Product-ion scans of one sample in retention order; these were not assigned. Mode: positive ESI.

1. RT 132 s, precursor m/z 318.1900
89.0887; I=112
95.0735; I=55
97.0334; I=110
99.0526; I=163
101.0921; I=61
109.1385; I=51
113.1185; I=78
115.1015; I=42
123.1261; I=47
125.0675; I=54
127.0737; I=49
133.1035; I=142
155.1597; I=83
156.9985; I=242
165.1240; I=42
169.1172; I=115
177.0428; I=172
199.1991; I=201
221.1824; I=412
243.1193; I=237
255.0823; I=61
261.0101; I=51
265.3193; I=98
283.0928; I=176
286.0765; I=49
296.2313; I=83
301.1439; I=999
310.2289; I=42

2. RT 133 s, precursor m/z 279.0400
183.0478; I=509
197.0754; I=554
201.0442; I=681
215.0444; I=836
228.9658; I=163
242.9990; I=234
247.0075; I=623
260.9640; I=999

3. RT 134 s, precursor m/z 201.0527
83.1009; I=41
101.0554; I=153
119.0510; I=999
164.9967; I=107

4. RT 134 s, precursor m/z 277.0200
117.0103; I=36
147.0212; I=71
151.0161; I=38
165.0318; I=51
181.0268; I=172
195.0426; I=31
199.0374; I=999
213.0531; I=196
244.9983; I=921
259.0140; I=149

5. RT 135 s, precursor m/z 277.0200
199.0115; I=712
213.0089; I=133
244.9552; I=999
259.0153; I=164
277.0213; I=37

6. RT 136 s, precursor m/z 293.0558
197.0863; I=385
215.0553; I=995
243.0170; I=138
261.0360; I=999
275.0092; I=588

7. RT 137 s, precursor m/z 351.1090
140.0488; I=52
147.1026; I=59
171.1295; I=232
172.1032; I=144
175.0225; I=114
187.1930; I=91
205.0183; I=119
210.2158; I=269
211.2079; I=199
215.2104; I=108
217.0954; I=57
218.1679; I=339
219.2503; I=96
223.2650; I=73
231.1987; I=56
238.2577; I=52
245.1912; I=142
255.2045; I=165
265.2286; I=198
291.0878; I=123
293.1283; I=999
308.1537; I=224
309.1238; I=129
319.1777; I=258
323.1934; I=98
332.3419; I=256
333.2040; I=647
334.2174; I=86

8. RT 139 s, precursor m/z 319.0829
87.1046; I=102
89.0500; I=104
109.1375; I=136
113.1430; I=60
120.1633; I=68
124.0346; I=66
133.1349; I=139
141.1604; I=74
157.1028; I=209
187.1397; I=61
201.2397; I=135
221.2528; I=750
239.1250; I=75
241.1400; I=193
243.1399; I=73
259.1343; I=135
263.0335; I=92
265.2397; I=215
266.3273; I=86
271.0124; I=91
274.2284; I=159
277.0678; I=93
282.1004; I=66
286.9914; I=184
295.8433; I=64
301.1614; I=999
302.1955; I=689
310.3083; I=164

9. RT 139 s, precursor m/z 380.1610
88.1067; I=999
223.0759; I=79
293.0320; I=170
320.1280; I=41
347.1473; I=59
348.1724; I=103
361.1600; I=106
362.1863; I=155
363.1363; I=65
371.3933; I=108

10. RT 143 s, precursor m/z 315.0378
97.0841; I=36
136.0887; I=155
137.1516; I=30
182.0381; I=39
187.2140; I=35
219.0664; I=62
251.1136; I=33
269.2822; I=30
282.9838; I=999
296.1605; I=253
297.1809; I=242
298.1803; I=124

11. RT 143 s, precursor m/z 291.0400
165.0252; I=38
213.0296; I=767
258.9799; I=999
273.1016; I=65

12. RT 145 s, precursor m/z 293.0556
197.0225; I=389
215.0475; I=927
243.0200; I=143
260.9738; I=999
275.0386; I=577

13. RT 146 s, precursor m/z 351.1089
114.1052; I=68
119.0791; I=56
137.0478; I=105
154.0114; I=45
161.2100; I=68
169.0077; I=44
179.2232; I=75
192.0851; I=99
211.1860; I=173
212.0973; I=100
218.1864; I=318
229.2851; I=96
237.0119; I=39
238.1798; I=53
245.1165; I=167
262.0404; I=159
291.1494; I=173
293.0805; I=891
294.9539; I=111
305.3424; I=223
308.1525; I=282
309.0442; I=370
315.2451; I=95
319.1758; I=357
323.2838; I=157
332.2894; I=239
333.2485; I=999
334.1460; I=271

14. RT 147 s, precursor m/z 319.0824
96.0069; I=204
127.8509; I=222
280.9965; I=999
287.1235; I=495
305.8679; I=260

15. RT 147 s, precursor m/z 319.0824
89.1091; I=67
123.0408; I=68
136.0569; I=174
137.1365; I=435
154.8835; I=120
157.1410; I=89
169.1644; I=75
172.1147; I=88
179.0845; I=120
189.0735; I=75
199.0467; I=134
208.9977; I=139
217.0274; I=113
223.0807; I=101
233.1694; I=191
237.1647; I=999
241.1540; I=762
259.1649; I=437
273.1803; I=127
276.1224; I=130
277.0936; I=183
280.9489; I=656
284.8922; I=71
286.1708; I=107
287.1643; I=707
301.2074; I=867
302.1965; I=324
310.2301; I=154

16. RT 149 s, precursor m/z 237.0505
104.1033; I=34
119.0515; I=138
173.0413; I=71
179.2137; I=33
205.0128; I=999
219.1450; I=135

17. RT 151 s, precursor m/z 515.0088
104.9924; I=330
186.9959; I=999
268.9993; I=479

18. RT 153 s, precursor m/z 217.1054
121.1241; I=268
125.0879; I=80
135.1221; I=141
152.9442; I=54
155.1469; I=700
157.1087; I=121
159.0093; I=53
173.1252; I=687
185.1014; I=263
187.0950; I=71
198.2100; I=69
199.1633; I=999
200.1204; I=111
203.0225; I=118

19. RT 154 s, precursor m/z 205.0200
97.0889; I=88
100.1060; I=36
128.0142; I=33
130.0338; I=40
131.1358; I=532
145.1194; I=192
148.9099; I=51
159.1667; I=142
160.1630; I=143
162.0618; I=48
163.2002; I=120
167.0544; I=89
168.1689; I=34
169.0845; I=31
172.1279; I=999
173.1058; I=246
177.1204; I=103
187.2138; I=32
188.1039; I=247

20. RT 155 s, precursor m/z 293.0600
128.9207; I=204
197.0760; I=424
215.0476; I=995
242.9871; I=172
260.9605; I=999
275.0246; I=618

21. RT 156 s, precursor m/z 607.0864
128.9538; I=405
283.0114; I=62
292.9609; I=117
315.0381; I=999

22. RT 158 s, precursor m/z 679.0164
104.9923; I=106
186.9959; I=483
268.9993; I=999

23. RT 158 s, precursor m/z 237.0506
119.0231; I=106
177.1679; I=37
179.0355; I=34
191.2157; I=67
205.0667; I=999
208.2276; I=31
209.1916; I=36
219.1466; I=111

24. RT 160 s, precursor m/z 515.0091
104.9924; I=333
186.9959; I=999
268.9993; I=480

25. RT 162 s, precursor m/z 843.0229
515.0099; I=144
597.0639; I=46
678.9597; I=999
760.9830; I=386

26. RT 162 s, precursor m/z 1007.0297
679.0453; I=59
761.0853; I=37
842.1902; I=125
843.1142; I=999
925.0211; I=239

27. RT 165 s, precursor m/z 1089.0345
761.1656; I=112
843.0233; I=164
923.3318; I=36
924.9927; I=999
1005.8364; I=70
1007.0251; I=625

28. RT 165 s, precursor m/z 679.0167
104.9924; I=112
186.9960; I=453
268.9993; I=999

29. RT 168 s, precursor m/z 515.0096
104.9923; I=313
186.9958; I=999
268.9991; I=469

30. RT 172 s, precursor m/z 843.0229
326.9850; I=85
515.0347; I=191
679.0397; I=786
702.9434; I=88
713.3328; I=135
756.6709; I=72
758.3628; I=64
760.9655; I=999
769.6799; I=163
771.5298; I=115
781.1576; I=97
782.7371; I=169
783.4835; I=296
784.8697; I=111
791.1202; I=115
791.8832; I=67
799.0969; I=244
800.0132; I=145
800.9792; I=67
801.9438; I=185
810.3096; I=64
811.8204; I=197
813.1636; I=85
813.9655; I=68
821.0317; I=105
824.6000; I=89
825.4206; I=295
826.5731; I=90

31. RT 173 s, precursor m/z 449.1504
260.9932; I=67
337.0248; I=536
393.0876; I=999
449.1488; I=164

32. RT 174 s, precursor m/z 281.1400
163.0950; I=35
188.0904; I=75
189.0967; I=68
205.1057; I=190
206.1118; I=205
219.1075; I=41
220.1168; I=453
221.1228; I=999
248.1115; I=54
249.1180; I=108
281.1368; I=120

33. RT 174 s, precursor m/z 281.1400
205.1339; I=179
206.1016; I=169
220.1481; I=87
221.1540; I=156
248.1460; I=486
249.1253; I=999
263.1596; I=65

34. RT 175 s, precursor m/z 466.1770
128.9540; I=210
218.1134; I=56
337.0244; I=199
340.8842; I=65
393.0877; I=999
449.1470; I=74
466.1737; I=94

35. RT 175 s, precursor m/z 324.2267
249.1945; I=999
260.1082; I=41
263.1337; I=39
291.1286; I=152
324.2268; I=790

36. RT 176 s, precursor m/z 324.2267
249.1906; I=492
291.1618; I=79
292.1764; I=36
306.1531; I=38
307.1085; I=34
324.2221; I=999

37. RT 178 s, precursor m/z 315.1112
133.0568; I=127
165.1527; I=49
169.1262; I=66
177.0516; I=64
187.0870; I=199
199.2297; I=57
209.1565; I=183
213.1783; I=55
217.0576; I=52
221.2204; I=54
226.2522; I=182
227.2594; I=61
233.0697; I=111
244.2784; I=117
255.2551; I=255
256.2206; I=56
257.2259; I=90
268.1695; I=75
269.2436; I=335
273.2390; I=129
279.1961; I=177
281.1877; I=68
282.2132; I=170
283.0857; I=678
287.3048; I=127
296.2999; I=62
297.1736; I=999
298.2212; I=260

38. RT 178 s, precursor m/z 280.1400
163.0951; I=38
173.0793; I=30
187.0840; I=45
188.0904; I=93
204.0995; I=88
205.1058; I=245
219.1098; I=237
220.1167; I=999
248.1116; I=120

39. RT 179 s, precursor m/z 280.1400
204.1595; I=99
205.1388; I=204
219.1204; I=50
220.1284; I=158
247.1619; I=243
248.1321; I=999

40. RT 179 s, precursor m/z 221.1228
161.1018; I=14
187.0845; I=14
188.0906; I=181
189.0965; I=371
221.1228; I=999

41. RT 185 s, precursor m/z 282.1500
205.0767; I=74
206.0842; I=253
207.1139; I=118
221.0940; I=180
222.0808; I=194
249.0867; I=846
250.0954; I=999
264.1948; I=58

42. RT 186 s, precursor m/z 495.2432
462.2109; I=12
463.2175; I=70
495.2433; I=999

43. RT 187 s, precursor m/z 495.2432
435.4050; I=507
437.3382; I=292
439.2369; I=292
463.2716; I=657
477.2849; I=999

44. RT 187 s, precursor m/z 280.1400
187.0812; I=33
215.0763; I=35
219.1073; I=999
220.1145; I=211
247.1025; I=45
248.1089; I=79

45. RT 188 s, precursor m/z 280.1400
204.2108; I=39
205.0889; I=101
206.0305; I=99
219.0732; I=547
220.1247; I=114
247.0666; I=343
248.1357; I=999
262.1775; I=76
263.2400; I=47

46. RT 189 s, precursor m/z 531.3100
267.1676; I=49
313.1141; I=64
327.2618; I=46
399.2229; I=78
401.3511; I=46
411.0649; I=57
433.3024; I=51
441.0787; I=47
442.8264; I=59
443.4496; I=66
445.9924; I=96
457.2613; I=75
471.1022; I=140
471.9663; I=66
473.2409; I=999
475.2090; I=244
484.0546; I=210
487.1295; I=61
488.3420; I=60
489.1800; I=69
493.1098; I=47
495.3155; I=61
499.2446; I=159
503.2894; I=48
513.2917; I=185
514.2447; I=139
522.8874; I=143
525.8163; I=145

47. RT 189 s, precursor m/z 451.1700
117.0102; I=41
135.0209; I=33
147.0209; I=30
165.0315; I=165
175.0158; I=72
231.0788; I=75
275.0688; I=50
313.1209; I=52
321.0297; I=72
331.1313; I=999
339.0403; I=124
369.1840; I=66
377.0925; I=426
387.1943; I=437
395.1027; I=749
433.1549; I=443
451.1644; I=229

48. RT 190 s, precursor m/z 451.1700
331.0915; I=39
387.1528; I=499
395.0651; I=999
433.1138; I=440

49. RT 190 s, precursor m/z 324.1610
208.1278; I=58
216.0965; I=25
217.1029; I=47
231.1072; I=60
232.1137; I=79
233.1228; I=38
259.1022; I=95
260.1085; I=204
263.1335; I=198
290.1233; I=26
291.1287; I=806
292.1346; I=114
294.1504; I=130
324.1611; I=999

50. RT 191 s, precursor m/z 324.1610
260.1507; I=38
263.2039; I=84
291.0938; I=999
292.0909; I=93
294.1420; I=89
306.1420; I=68
307.2160; I=41

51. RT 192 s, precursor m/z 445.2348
197.1294; I=36
237.1599; I=37
253.2459; I=32
255.2087; I=77
257.1707; I=32
297.1179; I=43
313.1345; I=86
325.2174; I=61
327.1588; I=45
329.1094; I=40
341.1443; I=43
355.2917; I=33
360.2205; I=55
361.0301; I=58
363.2646; I=34
371.1163; I=57
373.2946; I=62
385.0411; I=212
387.3006; I=394
389.1564; I=47
399.1169; I=42
401.1057; I=64
409.2296; I=70
413.3482; I=127
427.2340; I=403
428.3534; I=999
429.1508; I=474
436.8434; I=46

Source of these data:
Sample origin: Homo sapiens
Mass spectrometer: LTQ Velos ETD
Sample: clinical group: reference population, no known metabolic disease; method: LC-MS/MS lipidomics, positive mode; material: cerebrospinal fluid
Title: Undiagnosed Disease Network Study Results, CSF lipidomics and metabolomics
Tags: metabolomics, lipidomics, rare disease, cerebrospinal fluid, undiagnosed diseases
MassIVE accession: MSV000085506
